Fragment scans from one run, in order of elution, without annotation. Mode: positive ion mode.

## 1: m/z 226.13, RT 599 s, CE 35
208.89 (1.000)
162.97 (0.121)

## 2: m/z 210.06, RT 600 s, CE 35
192.95 (1.000)
175.04 (0.086)

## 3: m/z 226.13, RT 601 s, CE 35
208.85 (1.000)
163.05 (0.124)

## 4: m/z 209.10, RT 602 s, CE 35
197.33 (0.033)
192.99 (0.062)
192.09 (0.035)
191.10 (0.185)
188.57 (0.114)
181.00 (0.033)
166.96 (0.050)
165.19 (0.037)
162.94 (1.000)
151.10 (0.035)
145.02 (0.113)

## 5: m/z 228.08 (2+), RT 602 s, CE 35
205.13 (1.000)
196.12 (0.045)
184.12 (0.138)
169.07 (0.035)

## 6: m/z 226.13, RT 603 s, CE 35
208.85 (1.000)
163.11 (0.110)

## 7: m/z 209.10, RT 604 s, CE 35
197.29 (0.052)
193.11 (0.065)
191.09 (0.177)
188.58 (0.084)
167.07 (0.040)
163.00 (1.000)
145.11 (0.093)

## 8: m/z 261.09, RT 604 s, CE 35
252.28 (0.127)
247.31 (0.117)
243.05 (1.000)
225.01 (0.150)
220.15 (0.118)
219.20 (0.099)
215.14 (0.475)
202.01 (0.119)
185.08 (0.267)
171.05 (0.104)
147.02 (0.150)
140.07 (0.247)
122.13 (0.167)
98.97 (0.110)

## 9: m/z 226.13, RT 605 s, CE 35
208.88 (1.000)
162.95 (0.117)

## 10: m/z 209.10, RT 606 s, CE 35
197.27 (0.062)
193.12 (0.045)
192.20 (0.033)
191.19 (0.149)
188.55 (0.105)
162.94 (1.000)
144.98 (0.105)

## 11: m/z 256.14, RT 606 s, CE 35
239.04 (1.000)
155.10 (0.074)

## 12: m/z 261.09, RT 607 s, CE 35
251.84 (0.123)
243.25 (1.000)
242.58 (0.091)
225.08 (0.142)
220.12 (0.079)
219.26 (0.088)
215.10 (0.184)
197.12 (0.113)
185.02 (0.214)
179.18 (0.088)
145.06 (0.096)
140.03 (0.151)
121.86 (0.143)
99.02 (0.081)

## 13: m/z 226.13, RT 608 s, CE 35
208.94 (1.000)
208.32 (0.119)
162.99 (0.137)

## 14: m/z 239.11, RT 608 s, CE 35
223.23 (0.039)
221.04 (0.124)
211.15 (0.043)
210.18 (0.108)
202.94 (0.149)
196.19 (0.036)
184.98 (0.058)
163.03 (1.000)
154.97 (0.040)
145.05 (0.293)
126.94 (0.082)
84.96 (0.049)

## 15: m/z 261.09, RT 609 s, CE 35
246.29 (0.072)
245.45 (0.100)
244.23 (0.084)
243.09 (1.000)
233.15 (0.169)
220.09 (0.118)
219.28 (0.116)
217.17 (0.080)
215.15 (0.346)
201.16 (0.073)
197.11 (0.072)
185.08 (0.184)
147.24 (0.091)
140.12 (0.070)

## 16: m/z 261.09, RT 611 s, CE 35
244.03 (0.201)
243.12 (1.000)
233.11 (0.116)
231.17 (0.113)
225.07 (0.127)
220.03 (0.107)
215.06 (0.285)
201.22 (0.069)
185.05 (0.145)
171.10 (0.121)
148.01 (0.098)
147.11 (0.066)
140.07 (0.123)
121.97 (0.121)

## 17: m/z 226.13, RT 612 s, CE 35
208.85 (1.000)
162.96 (0.127)

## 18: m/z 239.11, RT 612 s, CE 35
221.22 (0.114)
220.55 (0.034)
211.28 (0.071)
210.21 (0.150)
209.25 (0.057)
202.99 (0.156)
197.24 (0.034)
196.13 (0.069)
184.92 (0.066)
163.02 (1.000)
155.06 (0.041)
144.97 (0.300)
126.98 (0.103)
85.01 (0.034)

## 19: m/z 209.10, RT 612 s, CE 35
197.36 (0.094)
193.04 (0.100)
192.19 (0.036)
191.11 (0.164)
188.56 (0.140)
181.19 (0.033)
168.01 (0.037)
167.15 (0.039)
162.96 (1.000)
151.25 (0.039)
145.07 (0.098)

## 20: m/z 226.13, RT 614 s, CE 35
208.82 (1.000)
162.98 (0.120)

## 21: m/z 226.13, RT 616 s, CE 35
208.85 (1.000)
163.05 (0.117)

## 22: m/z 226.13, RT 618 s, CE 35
208.89 (1.000)
163.03 (0.106)

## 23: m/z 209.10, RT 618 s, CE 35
194.21 (0.205)
193.08 (0.516)
192.03 (0.392)
191.04 (0.988)
188.29 (0.262)
181.18 (0.489)
173.16 (0.150)
167.95 (0.181)
167.12 (0.370)
165.08 (0.230)
163.05 (1.000)
150.98 (0.332)
149.21 (0.197)
145.07 (0.155)

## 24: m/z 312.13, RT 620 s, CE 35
294.83 (1.000)
259.04 (0.110)
162.97 (0.206)
144.98 (0.076)
133.03 (0.336)
127.07 (0.033)

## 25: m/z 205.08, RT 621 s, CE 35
189.11 (1.000)
188.05 (0.099)
165.05 (0.049)
162.15 (0.041)
160.13 (0.322)
159.51 (0.222)
145.09 (0.935)
144.13 (0.214)
121.13 (0.245)
120.02 (0.155)
103.09 (0.181)
102.03 (0.119)
75.07 (0.190)
74.00 (0.281)

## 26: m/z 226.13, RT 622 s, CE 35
208.92 (1.000)
208.31 (0.166)
162.95 (0.139)

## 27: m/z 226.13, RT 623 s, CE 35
208.89 (1.000)
163.05 (0.115)

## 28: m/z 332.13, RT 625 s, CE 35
314.25 (1.000)
228.18 (0.071)
170.14 (0.060)
152.13 (0.059)

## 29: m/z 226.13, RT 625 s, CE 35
208.92 (1.000)
163.00 (0.124)

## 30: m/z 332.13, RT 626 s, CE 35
314.20 (1.000)
228.19 (0.067)
170.10 (0.083)
152.09 (0.072)

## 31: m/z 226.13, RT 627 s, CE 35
208.98 (1.000)
208.34 (0.200)
162.99 (0.145)

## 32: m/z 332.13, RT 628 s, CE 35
314.21 (1.000)
228.18 (0.049)
170.21 (0.081)
152.12 (0.078)

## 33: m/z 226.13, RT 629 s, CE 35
208.90 (1.000)
162.95 (0.124)

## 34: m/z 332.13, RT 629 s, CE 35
315.18 (0.149)
314.17 (1.000)
228.25 (0.054)
170.11 (0.084)
152.09 (0.082)
108.06 (0.033)

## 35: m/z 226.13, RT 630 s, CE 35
208.95 (1.000)
208.25 (0.137)
162.95 (0.150)

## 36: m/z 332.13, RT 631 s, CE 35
315.24 (0.133)
314.26 (1.000)
228.28 (0.053)
170.10 (0.085)
152.08 (0.082)
108.07 (0.040)

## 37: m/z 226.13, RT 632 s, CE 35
208.84 (1.000)
163.01 (0.124)

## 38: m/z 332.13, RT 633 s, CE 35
315.25 (0.161)
314.21 (1.000)
228.21 (0.058)
170.17 (0.078)
152.09 (0.079)
108.08 (0.035)

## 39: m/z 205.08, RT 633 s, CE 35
196.14 (0.055)
188.07 (1.000)
187.06 (0.107)
182.09 (0.065)
177.05 (0.047)
175.13 (0.037)
169.08 (0.051)
166.11 (0.063)
161.11 (0.084)
159.07 (0.469)
144.03 (0.977)
120.05 (0.338)
102.09 (0.224)
73.92 (0.455)

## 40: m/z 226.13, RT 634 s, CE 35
208.85 (1.000)
163.16 (0.096)

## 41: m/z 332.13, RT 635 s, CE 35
315.17 (0.139)
314.21 (1.000)
228.24 (0.064)
170.08 (0.079)
152.08 (0.087)
107.99 (0.037)

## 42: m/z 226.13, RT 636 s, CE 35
208.89 (1.000)
208.28 (0.166)
162.95 (0.128)

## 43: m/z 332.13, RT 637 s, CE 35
315.18 (0.145)
314.19 (1.000)
228.19 (0.066)
170.10 (0.079)
152.15 (0.084)
108.10 (0.031)

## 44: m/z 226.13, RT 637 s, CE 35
208.86 (1.000)
163.02 (0.114)

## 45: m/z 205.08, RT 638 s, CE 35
196.14 (0.083)
188.07 (1.000)
186.99 (0.157)
182.18 (0.103)
177.20 (0.050)
169.04 (0.051)
166.09 (0.067)
163.12 (0.037)
161.02 (0.121)
158.98 (0.568)
144.07 (0.817)
120.02 (0.312)
101.99 (0.196)
73.97 (0.390)

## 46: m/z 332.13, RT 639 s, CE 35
315.25 (0.158)
314.23 (1.000)
228.25 (0.104)
170.12 (0.083)
152.09 (0.093)
136.01 (0.030)
108.05 (0.038)

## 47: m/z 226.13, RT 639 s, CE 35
208.83 (1.000)
163.02 (0.114)

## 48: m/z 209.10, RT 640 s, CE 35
197.40 (0.122)
196.75 (0.033)
193.11 (0.132)
192.31 (0.058)
191.13 (0.226)
188.54 (0.310)
181.22 (0.055)
168.10 (0.075)
167.09 (0.052)
165.08 (0.032)
162.95 (1.000)
151.13 (0.047)
150.10 (0.031)
144.93 (0.102)

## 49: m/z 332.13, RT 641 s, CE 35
314.20 (1.000)
228.16 (0.228)
170.12 (0.080)
152.06 (0.080)

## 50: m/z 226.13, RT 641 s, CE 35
208.85 (1.000)
162.92 (0.111)

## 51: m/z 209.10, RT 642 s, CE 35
197.34 (0.180)
193.12 (0.129)
192.08 (0.034)
191.03 (0.239)
188.66 (0.335)
181.25 (0.065)
168.07 (0.067)
167.09 (0.043)
162.91 (1.000)
145.08 (0.135)

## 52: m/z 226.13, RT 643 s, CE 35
208.90 (1.000)
162.95 (0.123)

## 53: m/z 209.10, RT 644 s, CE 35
197.28 (0.155)
193.07 (0.068)
191.07 (0.114)
188.57 (0.279)
181.18 (0.042)
162.90 (1.000)
151.13 (0.041)
144.96 (0.108)

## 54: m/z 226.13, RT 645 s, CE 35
208.88 (1.000)
163.04 (0.121)

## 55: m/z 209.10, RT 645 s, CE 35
197.35 (0.067)
191.10 (0.058)
188.52 (0.122)
162.92 (1.000)
145.09 (0.103)

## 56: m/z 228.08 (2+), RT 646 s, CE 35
205.11 (1.000)
196.07 (0.062)
184.10 (0.204)
182.13 (0.042)
169.15 (0.038)
166.10 (0.040)

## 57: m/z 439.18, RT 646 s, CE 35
231.16 (1.000)

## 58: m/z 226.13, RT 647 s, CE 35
208.88 (1.000)
163.04 (0.120)

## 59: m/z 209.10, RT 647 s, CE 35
191.12 (0.045)
188.60 (0.046)
162.96 (1.000)
145.09 (0.105)

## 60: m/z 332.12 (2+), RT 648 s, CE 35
314.32 (0.037)
228.30 (1.000)

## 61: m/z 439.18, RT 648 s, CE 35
231.14 (1.000)

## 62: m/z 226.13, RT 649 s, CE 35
208.88 (1.000)
162.94 (0.124)

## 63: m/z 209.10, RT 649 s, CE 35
191.05 (0.032)
162.94 (1.000)
145.07 (0.117)

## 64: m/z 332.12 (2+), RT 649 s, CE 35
228.25 (1.000)

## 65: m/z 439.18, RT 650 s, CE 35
231.12 (1.000)

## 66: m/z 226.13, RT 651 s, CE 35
208.90 (1.000)
163.06 (0.125)

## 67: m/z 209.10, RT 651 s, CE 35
162.94 (1.000)
145.05 (0.103)

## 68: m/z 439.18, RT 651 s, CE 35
231.07 (1.000)

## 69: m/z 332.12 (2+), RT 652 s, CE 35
228.29 (1.000)

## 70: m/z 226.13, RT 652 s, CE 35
208.82 (1.000)
162.96 (0.132)

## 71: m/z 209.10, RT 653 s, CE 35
162.93 (1.000)
145.03 (0.116)

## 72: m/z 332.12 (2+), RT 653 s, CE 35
228.27 (1.000)

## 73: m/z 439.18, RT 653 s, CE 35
231.13 (1.000)

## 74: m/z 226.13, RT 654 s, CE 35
208.82 (1.000)
163.01 (0.126)

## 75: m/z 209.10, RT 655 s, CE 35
191.06 (0.030)
162.95 (1.000)
145.06 (0.121)

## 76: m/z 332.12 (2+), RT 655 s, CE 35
228.20 (1.000)

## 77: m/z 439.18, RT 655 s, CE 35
231.13 (1.000)

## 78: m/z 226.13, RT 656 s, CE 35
208.93 (1.000)
162.93 (0.125)

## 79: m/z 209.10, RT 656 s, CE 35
191.16 (0.033)
162.92 (1.000)
144.98 (0.109)

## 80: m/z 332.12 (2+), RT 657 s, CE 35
228.26 (1.000)

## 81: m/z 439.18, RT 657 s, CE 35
231.17 (1.000)

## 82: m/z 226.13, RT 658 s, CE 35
208.87 (1.000)
163.04 (0.131)

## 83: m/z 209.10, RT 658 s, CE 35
162.95 (1.000)
144.95 (0.112)

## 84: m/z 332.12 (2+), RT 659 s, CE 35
228.26 (1.000)

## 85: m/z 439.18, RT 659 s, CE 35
231.13 (1.000)

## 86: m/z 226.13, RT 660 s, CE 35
208.94 (1.000)
208.30 (0.092)
162.96 (0.134)

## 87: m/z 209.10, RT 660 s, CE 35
191.07 (0.059)
162.95 (1.000)
145.11 (0.108)

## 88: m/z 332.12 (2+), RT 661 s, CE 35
314.24 (0.030)
228.25 (1.000)

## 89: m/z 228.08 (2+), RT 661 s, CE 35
205.14 (1.000)
196.15 (0.033)
184.08 (0.138)
169.10 (0.035)
166.09 (0.031)

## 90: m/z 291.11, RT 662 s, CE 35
291.18 (0.043)
274.31 (0.031)
273.32 (0.043)
261.06 (0.041)
201.23 (0.030)
185.14 (0.214)
129.00 (1.000)

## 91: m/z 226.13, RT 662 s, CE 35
208.91 (1.000)
162.96 (0.121)

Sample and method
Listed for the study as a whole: Medicago truncatula, blank sample
Mass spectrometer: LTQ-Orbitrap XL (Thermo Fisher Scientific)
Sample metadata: organism: Medicago truncatula; treatment: 34S-labeled; cultivar: Jemalong A17; tissue: shoot
Project: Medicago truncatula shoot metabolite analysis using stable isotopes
